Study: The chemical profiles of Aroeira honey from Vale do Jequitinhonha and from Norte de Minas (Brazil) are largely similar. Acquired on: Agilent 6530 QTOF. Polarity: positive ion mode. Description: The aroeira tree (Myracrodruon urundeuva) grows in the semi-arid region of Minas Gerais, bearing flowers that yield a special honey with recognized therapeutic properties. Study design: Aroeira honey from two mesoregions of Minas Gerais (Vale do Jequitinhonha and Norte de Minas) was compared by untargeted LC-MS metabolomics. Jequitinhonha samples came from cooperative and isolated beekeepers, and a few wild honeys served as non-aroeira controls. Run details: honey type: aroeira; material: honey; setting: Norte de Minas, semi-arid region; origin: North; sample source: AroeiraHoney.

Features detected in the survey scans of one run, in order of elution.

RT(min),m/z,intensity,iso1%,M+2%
3.17,456.175,1.3e3,-,-
3.18,329.171,2.0e3,-,-
3.18,113.060,1.3e3,-,-
3.19,200.128,3.2e3,-,-
3.19,297.240,1.6e3,-,-
3.20,124.040,3.2e3,-,-
3.20,213.123,3.0e3,-,-
3.20,381.137,2.4e3,-,-
3.20,424.177,1.2e3,-,-
3.20,316.142,1.2e3,-,-
3.21,142.123,3.7e3,-,-
3.21,121.052,3.6e3,-,-
3.21,345.061,2.3e3,-,-
3.21,330.155,1.9e3,-,-
3.21,435.055,1.6e3,-,-
3.21,198.968,1.4e3,-,-
3.21,122.970,1.2e3,-,-
3.21,152.071,4.3e3,-,-
3.21,340.140,1.8e3,-,-
3.21,416.158,1.4e3,-,-
3.21,290.133,1.3e3,-,-
3.21,246.129,1.2e3,-,-
3.22,180.977,1.3e3,-,-
3.23,186.113,4.9e3,-,-
3.23,450.161,3.0e3,-,-
3.23,241.944,2.4e3,-,-
3.23,414.142,1.9e3,-,-
3.23,394.171,1.4e3,-,-
3.23,110.010,1.4e3,-,-
3.23,382.149,1.4e3,-,-
3.24,140.985,2.3e3,-,-
3.24,201.006,1.8e3,-,-
3.24,476.137,1.6e3,-,-
3.25,471.111,2.7e3,-,-
3.25,174.990,1.6e3,-,-
3.25,100.991,1.4e3,-,-
3.25,363.121,1.3e3,-,-
3.25,160.098,1.2e3,-,-
3.26,189.009,1.8e3,-,-
3.26,114.997,1.6e3,-,-
3.26,354.144,1.5e3,-,-
3.26,128.986,2.8e3,-,-
3.26,133.927,1.7e3,-,-
3.26,113.010,1.2e3,-,-
3.28,142.992,2.0e3,-,-
3.28,414.269,1.7e3,-,-
3.28,381.094,1.7e3,-,-
3.28,156.104,1.2e3,-,-
3.29,263.076,4.6e3,18,-
3.29,240.124,2.1e3,-,-
3.29,305.083,1.9e3,-,-
3.29,186.971,1.7e3,-,-
3.29,304.176,1.4e3,-,-
3.30,199.058,2.1e3,-,-
3.30,499.098,1.6e3,-,-
3.31,338.141,1.5e3,-,-
3.32,241.070,2.2e3,-,-
3.32,261.092,2.1e3,-,-
3.32,100.957,1.5e3,-,-
3.32,130.991,1.3e3,-,-
3.32,298.117,2.1e3,-,-
3.32,112.990,1.9e3,-,-
3.32,299.075,1.5e3,-,-
3.32,310.147,1.3e3,-,-
3.33,184.097,4.2e3,-,-
3.33,230.102,4.1e3,-,-
3.33,413.155,3.2e3,-,-
3.33,186.113,2.6e3,-,-
3.33,112.993,2.0e3,-,-
3.33,164.986,1.2e3,-,-
3.34,426.152,2.2e3,-,-
3.34,216.979,1.9e3,-,-
3.35,198.972,1.8e3,-,-
3.35,254.101,1.4e3,-,-
3.36,288.144,5.2e3,-,-
3.36,113.034,3.1e3,-,-
3.36,381.142,2.4e3,-,-
3.36,455.118,2.1e3,-,-
3.36,333.113,1.4e3,-,-
3.36,448.178,1.4e3,-,-
3.36,438.139,1.3e3,-,-
3.37,253.071,5.2e3,-,-
3.37,300.144,4.7e3,-,-
3.37,318.154,4.7e3,-,-
3.37,452.176,4.2e3,-,-
3.37,214.107,3.8e3,-,-
3.37,252.087,3.7e3,-,-
3.37,270.133,3.4e3,-,-
3.37,393.101,3.3e3,-,-
3.37,319.037,3.2e3,-,-
3.37,404.155,3.1e3,-,-
3.37,450.162,3.1e3,-,-
3.37,181.085,2.9e3,-,-
3.37,126.055,2.7e3,-,-
3.37,218.138,2.4e3,-,-
3.37,356.157,2.4e3,-,-
3.37,348.163,2.4e3,-,-
3.37,332.103,2.4e3,-,-
3.37,454.195,2.3e3,-,-
3.37,434.165,2.2e3,43,-
3.37,282.125,2.1e3,-,-
3.37,275.141,1.9e3,-,-
3.37,382.141,1.9e3,-,-
3.37,520.203,1.8e3,-,-
3.37,451.154,1.8e3,-,-
3.37,389.106,1.7e3,-,-
3.37,141.054,1.7e3,-,-
3.37,511.149,1.7e3,-,-
3.37,492.202,1.7e3,-,-
3.37,163.038,1.6e3,-,-
3.37,246.134,1.6e3,-,-
3.37,440.178,1.5e3,-,-
3.37,416.156,1.5e3,-,-
3.37,135.044,1.5e3,-,-
3.37,515.075,1.5e3,-,-
3.37,306.156,1.4e3,-,-
3.37,143.020,1.4e3,-,-
3.37,150.056,1.4e3,-,-
3.37,325.147,1.4e3,-,-
3.37,421.132,5.4e3,-,-
3.37,311.075,4.8e3,-,-
3.37,507.115,4.7e3,-,-
3.37,340.140,4.6e3,-,-
3.37,376.163,4.4e3,28,-
3.37,121.029,4.3e3,-,-
3.37,468.176,4.2e3,-,-
3.37,182.081,4.0e3,-,-
3.37,154.051,3.9e3,-,-
3.37,432.154,3.7e3,-,-
3.37,536.230,3.7e3,-,-
3.37,598.244,3.6e3,-,-
3.37,541.230,3.5e3,-,-
3.37,653.189,3.2e3,-,-
3.37,671.200,3.2e3,-,-
3.37,599.115,3.2e3,-,-
3.37,627.170,3.1e3,-,-
3.37,625.129,3.0e3,-,-
3.37,490.153,3.0e3,-,-
3.37,422.160,2.9e3,-,-
3.37,460.167,2.9e3,-,-
3.37,295.103,2.8e3,-,-
3.37,346.149,2.7e3,-,-
3.37,472.142,2.6e3,-,-
3.37,480.206,2.6e3,-,-
3.37,400.156,2.5e3,-,-
3.37,483.167,2.5e3,-,-
3.37,502.192,2.4e3,-,-
3.37,544.200,2.3e3,-,-
3.37,484.177,2.3e3,-,-
3.37,196.096,2.3e3,-,-
3.37,168.065,2.2e3,-,-
3.37,481.098,2.2e3,-,-
3.37,636.144,2.2e3,-,-
3.37,479.139,2.0e3,-,-
3.37,489.122,1.9e3,-,-
3.37,420.185,1.9e3,-,-
3.37,462.196,1.9e3,-,-
3.37,666.258,1.8e3,-,-
3.37,101.024,1.8e3,-,-
3.37,336.069,1.7e3,-,-
3.37,293.063,1.7e3,-,-
3.37,332.131,1.7e3,-,-
3.37,684.272,1.6e3,-,-
3.37,476.207,1.6e3,-,-
3.37,515.069,1.6e3,-,-
3.37,408.125,1.6e3,-,-
3.37,156.980,1.6e3,-,-
3.37,172.060,1.5e3,-,-
3.37,300.108,1.5e3,-,-
3.37,296.148,1.5e3,-,-
3.37,648.248,1.4e3,-,-
3.37,184.062,1.4e3,-,-
3.37,560.200,1.4e3,-,-
3.37,463.140,1.4e3,-,-
3.37,538.215,1.4e3,-,-
3.37,364.121,1.3e3,-,-
3.37,276.144,1.3e3,-,-
3.37,304.142,1.3e3,-,-
3.37,403.125,1.3e3,-,-
3.37,212.093,1.2e3,-,-
3.37,461.126,1.2e3,-,-
3.37,207.067,1.2e3,-,-
3.38,523.163,4.0e3,26,-
3.38,210.077,3.3e3,-,-
3.38,398.156,2.3e3,-,-
3.38,474.163,2.3e3,-,-
3.38,499.101,2.1e3,-,-
3.38,380.133,2.1e3,-,-
3.38,331.154,2.0e3,-,-
3.38,107.049,1.9e3,-,-
3.38,433.139,1.9e3,-,-
3.38,179.070,1.8e3,-,-
3.38,149.059,1.8e3,-,-
3.38,511.156,1.7e3,-,-
3.38,328.138,1.7e3,-,-
3.38,332.170,1.6e3,-,-
3.38,380.179,1.6e3,-,-
3.38,346.020,1.5e3,-,-
3.38,287.074,1.4e3,-,-
3.38,166.085,1.3e3,-,-
